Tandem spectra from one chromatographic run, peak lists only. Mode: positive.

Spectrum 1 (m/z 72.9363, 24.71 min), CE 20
44.3441, 999
69.0965, 999

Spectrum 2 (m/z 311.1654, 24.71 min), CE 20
60.0430, 999
57.0691, 959
168.0339, 959
55.9345, 803
177.9305, 784
237.8040, 627
294.2491, 587
250.9450, 548
287.9079, 176

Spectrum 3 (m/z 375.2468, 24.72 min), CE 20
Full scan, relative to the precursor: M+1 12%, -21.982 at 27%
375.2472, 999
181.0153, 139
59.9625, 28
80.1138, 28
99.9856, 28
135.0731, 28
138.1446, 28
320.7265, 28

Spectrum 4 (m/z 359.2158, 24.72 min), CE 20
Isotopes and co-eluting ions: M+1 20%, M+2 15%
359.2137, 999
41.0380, 904
167.9175, 785
325.8639, 738
258.0808, 214
283.0746, 214

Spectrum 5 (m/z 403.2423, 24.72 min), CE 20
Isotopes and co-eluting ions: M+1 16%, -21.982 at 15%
403.2420, 999
57.0678, 374
97.0621, 78
196.9418, 78
242.8985, 78
268.2177, 78
288.0946, 78
299.2041, 78
309.7073, 78
364.3917, 78
400.8499, 78

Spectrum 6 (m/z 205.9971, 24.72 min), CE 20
56.0567, 999
44.0486, 935
167.9769, 677
72.9349, 612
75.9464, 564
60.9571, 387
79.9788, 145
126.1047, 145
159.0222, 145
183.7979, 145

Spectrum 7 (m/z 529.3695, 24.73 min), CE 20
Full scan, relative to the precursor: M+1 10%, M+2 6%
403.2264, 999
405.8191, 953
45.0339, 929
270.8598, 767
268.8458, 627
422.8670, 511
298.0853, 256
40.9062, 209
170.9557, 209
378.1402, 209
439.1910, 209
514.7445, 209

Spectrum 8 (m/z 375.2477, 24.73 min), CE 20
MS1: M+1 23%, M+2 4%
375.2465, 999
305.0086, 99
57.0322, 84
98.9730, 49
257.0063, 42
136.0687, 22
141.0975, 22
218.2257, 22
242.2376, 22
278.0044, 22
292.8089, 22
300.2653, 22
303.8903, 22

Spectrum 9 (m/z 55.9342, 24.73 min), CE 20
55.9340, 999
44.5946, 114

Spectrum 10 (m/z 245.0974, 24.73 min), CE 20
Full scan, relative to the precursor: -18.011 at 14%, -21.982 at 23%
71.0887, 999
43.0270, 726
41.0398, 651
245.0976, 500
43.0604, 197
185.1203, 166
94.9186, 136
119.8583, 136
210.1750, 136

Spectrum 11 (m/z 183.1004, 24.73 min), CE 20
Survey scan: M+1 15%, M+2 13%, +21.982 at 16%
62.9615, 999
121.6736, 999
128.2708, 999
152.8634, 999
156.4481, 999

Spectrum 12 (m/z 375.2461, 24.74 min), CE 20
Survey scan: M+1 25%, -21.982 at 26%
375.2473, 999
300.9358, 202
319.1800, 180
45.9205, 33

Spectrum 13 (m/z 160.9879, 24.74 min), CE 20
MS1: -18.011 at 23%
56.9407, 999
71.9573, 366
51.2404, 300
71.5015, 300
132.6727, 300
140.5640, 300

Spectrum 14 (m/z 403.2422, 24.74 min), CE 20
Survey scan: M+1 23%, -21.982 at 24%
403.2418, 999
193.8003, 117
294.9915, 117
322.8693, 117
340.7848, 117

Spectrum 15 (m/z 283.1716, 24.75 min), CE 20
45.0332, 999
57.0686, 224
92.1533, 155
247.2415, 153
45.0447, 140
59.0475, 105
41.0380, 99
130.9508, 99
43.0545, 97
43.0178, 92
121.1017, 79
165.9154, 74

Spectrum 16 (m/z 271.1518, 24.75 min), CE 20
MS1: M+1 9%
209.9610, 999
138.9621, 624
151.9124, 603
177.1219, 187

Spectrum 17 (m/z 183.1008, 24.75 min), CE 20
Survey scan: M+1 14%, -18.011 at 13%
58.6168, 999
86.1313, 999
89.9535, 999
112.3633, 999
119.2619, 999
122.9233, 999

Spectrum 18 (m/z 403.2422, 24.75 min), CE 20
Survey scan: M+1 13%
403.2430, 999
181.0282, 593
209.8519, 279
278.0044, 105
351.3925, 105

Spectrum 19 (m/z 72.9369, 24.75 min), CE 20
55.9349, 999
72.9356, 945
41.5500, 243

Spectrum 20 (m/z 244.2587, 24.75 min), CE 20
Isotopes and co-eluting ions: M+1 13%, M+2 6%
43.0610, 999
71.0824, 870
58.0645, 740
61.0382, 611
68.0968, 166
165.9944, 166

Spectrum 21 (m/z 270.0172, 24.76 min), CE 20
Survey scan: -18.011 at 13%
150.9750, 999
55.0543, 833
55.9337, 833
202.9067, 620
132.8989, 590
163.0163, 500
132.0037, 409
152.9221, 409
233.0095, 288
101.9852, 136
121.9355, 136
164.1608, 136
174.0521, 136
221.2358, 136
268.0581, 136

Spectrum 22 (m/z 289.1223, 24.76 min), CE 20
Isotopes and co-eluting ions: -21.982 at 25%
198.9653, 999
178.9146, 949
71.0838, 924
72.9789, 225
242.0517, 225

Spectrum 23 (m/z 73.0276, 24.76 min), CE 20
72.9348, 999

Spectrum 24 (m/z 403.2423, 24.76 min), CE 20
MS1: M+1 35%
403.2411, 999
158.9028, 682
368.1886, 666
157.9341, 583
263.9102, 433
371.3492, 150

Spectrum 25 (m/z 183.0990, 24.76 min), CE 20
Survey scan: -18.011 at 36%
63.0263, 999
68.6257, 999

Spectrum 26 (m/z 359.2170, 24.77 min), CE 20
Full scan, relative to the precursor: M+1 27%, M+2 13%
53.9378, 999
359.2143, 971
97.9608, 250
141.9201, 250
218.2071, 250

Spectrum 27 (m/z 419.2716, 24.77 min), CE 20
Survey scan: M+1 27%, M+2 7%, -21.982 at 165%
57.0688, 999
419.2751, 802
44.0128, 774
114.9584, 732
234.0521, 661
224.8677, 380
263.1225, 366
312.8690, 366
359.2173, 366
64.0008, 127
93.0900, 127
104.1136, 127
142.9556, 127
309.9701, 127
334.9088, 127

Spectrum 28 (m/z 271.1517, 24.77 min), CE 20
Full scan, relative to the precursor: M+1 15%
57.0691, 999
138.9639, 715
53.9378, 542
197.1314, 382
55.9326, 296
106.0599, 111
160.2056, 111
188.0109, 111
217.2748, 111

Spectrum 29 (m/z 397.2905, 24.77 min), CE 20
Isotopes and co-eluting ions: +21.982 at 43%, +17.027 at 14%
57.0701, 999
45.0323, 621
271.1476, 585
114.9825, 558
71.0967, 450
165.0887, 450
336.9395, 342
121.0624, 324
167.0658, 324
61.0395, 297
178.1149, 243
132.9827, 207
248.2073, 171
292.2363, 162
279.9562, 153
71.0847, 117
117.0223, 81
121.1523, 81
253.0781, 81
282.9688, 81

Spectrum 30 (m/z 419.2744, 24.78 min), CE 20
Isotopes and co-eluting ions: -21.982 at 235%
419.2701, 999
285.2637, 666
185.9606, 638
327.8470, 324
284.2654, 296
320.0539, 278
145.8300, 83
210.9458, 83
258.7478, 83
262.2994, 83
268.0890, 83
304.7896, 83
395.8496, 83

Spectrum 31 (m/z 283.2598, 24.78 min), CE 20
45.0334, 999
43.0164, 222
83.0828, 215
283.2594, 191
135.1148, 168
265.2125, 160
146.9734, 140
57.0697, 129
177.1614, 70
45.0107, 51

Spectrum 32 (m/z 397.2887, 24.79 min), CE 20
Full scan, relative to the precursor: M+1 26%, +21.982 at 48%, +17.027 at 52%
57.0688, 999
129.9783, 586
135.0842, 482
45.0322, 405
69.0702, 396
73.0288, 353
89.0596, 310
216.8989, 293
271.1476, 293
262.8550, 258
227.1262, 224
61.9009, 95
77.0046, 77
170.7995, 77
299.0328, 77
323.0896, 77

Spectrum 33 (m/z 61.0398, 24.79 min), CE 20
56.2820, 999

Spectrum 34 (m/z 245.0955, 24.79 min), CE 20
71.0847, 999
55.1650, 166
73.2638, 166
96.1630, 166
98.9042, 166
147.5815, 166
167.7648, 166
228.8227, 166

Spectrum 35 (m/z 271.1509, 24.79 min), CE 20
224.0459, 999
254.2444, 384
85.0756, 173
227.6260, 173
248.8131, 173
262.6992, 173

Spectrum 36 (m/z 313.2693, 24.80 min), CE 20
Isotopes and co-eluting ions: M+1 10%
45.0335, 999
56.9642, 908
130.9998, 164
306.8951, 164
308.3286, 164

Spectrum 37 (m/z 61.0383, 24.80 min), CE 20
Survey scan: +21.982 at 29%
51.3507, 999

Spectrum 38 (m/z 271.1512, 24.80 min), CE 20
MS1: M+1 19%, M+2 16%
55.9356, 999
168.9233, 892
152.9318, 714
134.9212, 678
87.0425, 535
130.9779, 339

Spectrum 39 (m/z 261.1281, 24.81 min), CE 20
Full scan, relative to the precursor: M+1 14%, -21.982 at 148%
43.0175, 999
261.1310, 956
55.0531, 414
119.9685, 414
130.9768, 414

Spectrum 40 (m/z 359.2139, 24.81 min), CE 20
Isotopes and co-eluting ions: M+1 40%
299.2905, 999
127.0385, 978
285.2793, 723
165.9007, 574
239.9903, 468
74.0354, 191
185.2154, 191
185.9306, 191

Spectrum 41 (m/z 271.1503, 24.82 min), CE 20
45.0351, 999
254.2447, 819
123.9470, 460
55.9322, 440
256.1666, 240
111.9572, 180
185.1085, 180
254.3097, 180

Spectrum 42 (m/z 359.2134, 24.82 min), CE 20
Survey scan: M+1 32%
45.0385, 999
176.9297, 688
148.9272, 655
359.2109, 590
207.9883, 459
148.9824, 147
210.9595, 147
320.9743, 147
321.9690, 147
327.7394, 147
356.8821, 147

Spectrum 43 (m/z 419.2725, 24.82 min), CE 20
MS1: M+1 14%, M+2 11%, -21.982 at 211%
419.2738, 999
322.9999, 393
193.1532, 77
211.9377, 77
297.0222, 77
380.2582, 77

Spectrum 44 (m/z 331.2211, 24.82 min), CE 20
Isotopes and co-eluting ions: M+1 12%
331.2213, 999
128.9873, 284
150.9801, 267
194.9352, 263
55.9346, 241
114.9541, 228
128.9620, 224
179.9189, 220
43.0546, 215
132.9842, 211
190.9728, 207
228.9821, 207
313.2693, 207
59.0302, 185
165.9919, 185
57.0689, 177
174.0334, 177
71.0851, 168
177.9852, 159
110.9552, 146
132.9043, 146
150.9152, 146

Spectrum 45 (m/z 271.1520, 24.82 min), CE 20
254.2483, 999
164.9771, 956
45.0334, 803
132.9027, 695
55.9353, 348
141.0854, 304
209.0736, 195

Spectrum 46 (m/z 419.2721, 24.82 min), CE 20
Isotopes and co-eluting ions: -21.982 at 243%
419.2717, 999
296.2487, 689
55.9805, 619
408.7834, 549
342.8480, 520
119.0059, 506
143.0679, 506
227.9602, 506
345.1105, 352
110.1353, 127
151.8837, 127
156.0454, 127
165.0844, 127
195.1659, 127
274.9780, 127
399.9190, 127
412.9416, 127
415.7442, 127

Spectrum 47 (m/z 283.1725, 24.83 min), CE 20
45.0344, 999
55.0537, 599
69.0679, 433
147.9924, 433
41.0381, 426
162.9572, 420
55.9640, 393
46.0646, 353
112.9005, 206
206.9951, 206
223.2391, 140
172.1664, 120
46.8970, 60
64.2425, 60
80.3236, 60
98.6823, 60
123.6179, 60
132.2024, 60
140.8996, 60
169.8150, 60

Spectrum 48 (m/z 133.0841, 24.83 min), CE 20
40.9585, 999
99.0543, 999
118.9789, 999
128.8910, 999

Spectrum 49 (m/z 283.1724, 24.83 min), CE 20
45.0348, 999
81.0693, 661
59.0475, 633
47.0379, 464
149.1302, 436
203.8437, 422
46.5296, 127
56.2136, 127
85.1074, 127
233.9678, 127
243.6830, 127
261.4296, 127

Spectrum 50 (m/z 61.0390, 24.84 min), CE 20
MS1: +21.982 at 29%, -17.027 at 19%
43.9839, 999

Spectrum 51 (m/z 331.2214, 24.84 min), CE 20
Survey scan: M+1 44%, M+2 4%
57.0689, 999
331.2213, 981
150.9128, 521
94.9250, 434
71.0850, 339
271.9557, 321
288.0277, 304
43.0550, 295
133.9080, 295
147.9805, 287
242.9551, 287
209.9992, 261
178.9212, 252
174.0312, 235
272.0723, 191
97.1055, 78

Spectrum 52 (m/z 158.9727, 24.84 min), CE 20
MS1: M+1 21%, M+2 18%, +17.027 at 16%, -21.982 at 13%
56.9419, 999
70.5583, 155
76.5089, 155
111.1404, 155
130.6636, 155
140.1116, 155

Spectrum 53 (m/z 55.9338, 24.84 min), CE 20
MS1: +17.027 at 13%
55.9335, 999
51.2370, 88

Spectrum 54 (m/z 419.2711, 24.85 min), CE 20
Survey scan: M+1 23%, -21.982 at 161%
345.2209, 999
360.2128, 848
133.9595, 792
103.9834, 754
359.2196, 528
323.8472, 377
327.9099, 302
212.0979, 170
314.3242, 170
400.8814, 170
404.3378, 170

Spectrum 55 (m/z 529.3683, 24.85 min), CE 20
45.0332, 999
347.8430, 823
435.1256, 705
361.9305, 588
507.1494, 548
413.8562, 431
61.0383, 235
239.2819, 176
436.4219, 176
462.6688, 176

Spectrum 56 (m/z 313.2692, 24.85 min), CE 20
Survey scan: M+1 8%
71.0845, 999
89.0583, 971
57.0691, 599
144.9934, 400
135.9587, 257
162.9547, 257
173.0623, 257
275.1970, 257

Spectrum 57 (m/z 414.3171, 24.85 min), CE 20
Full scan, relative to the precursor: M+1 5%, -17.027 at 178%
229.8391, 999
319.9639, 966
227.1305, 868
119.0488, 819
263.8803, 557
44.0275, 147
104.0399, 147
149.9740, 147
236.2669, 147
251.2785, 147
278.9618, 147

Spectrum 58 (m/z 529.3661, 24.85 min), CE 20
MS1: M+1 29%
177.1135, 999
103.0558, 693
359.2072, 571
485.3481, 550
144.0740, 184
377.4193, 184
410.9383, 184
420.8746, 184
453.4955, 184
466.5615, 184
492.5731, 184

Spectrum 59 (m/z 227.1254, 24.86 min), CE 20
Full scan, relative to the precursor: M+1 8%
45.0329, 999
53.0379, 599
176.1402, 128
214.0802, 128

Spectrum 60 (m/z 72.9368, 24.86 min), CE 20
55.9332, 999
72.9357, 663
55.9548, 430

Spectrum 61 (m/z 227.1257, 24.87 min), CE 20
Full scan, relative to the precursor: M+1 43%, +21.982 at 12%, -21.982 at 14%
142.0830, 999
46.0652, 911
46.2812, 158
124.1111, 158
125.3575, 158
186.7244, 158

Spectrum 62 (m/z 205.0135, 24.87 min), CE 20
114.9576, 999
128.9359, 346
50.8361, 120
139.7955, 120
154.2072, 120

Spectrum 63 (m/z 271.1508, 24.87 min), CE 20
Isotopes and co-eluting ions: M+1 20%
254.2472, 999
55.9338, 847
212.2336, 500
78.1120, 195
109.0083, 195
192.1541, 195
202.1951, 195
250.8800, 195

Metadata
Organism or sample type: Homo sapiens
Mass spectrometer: Bruker TIMS tof MS
Preparation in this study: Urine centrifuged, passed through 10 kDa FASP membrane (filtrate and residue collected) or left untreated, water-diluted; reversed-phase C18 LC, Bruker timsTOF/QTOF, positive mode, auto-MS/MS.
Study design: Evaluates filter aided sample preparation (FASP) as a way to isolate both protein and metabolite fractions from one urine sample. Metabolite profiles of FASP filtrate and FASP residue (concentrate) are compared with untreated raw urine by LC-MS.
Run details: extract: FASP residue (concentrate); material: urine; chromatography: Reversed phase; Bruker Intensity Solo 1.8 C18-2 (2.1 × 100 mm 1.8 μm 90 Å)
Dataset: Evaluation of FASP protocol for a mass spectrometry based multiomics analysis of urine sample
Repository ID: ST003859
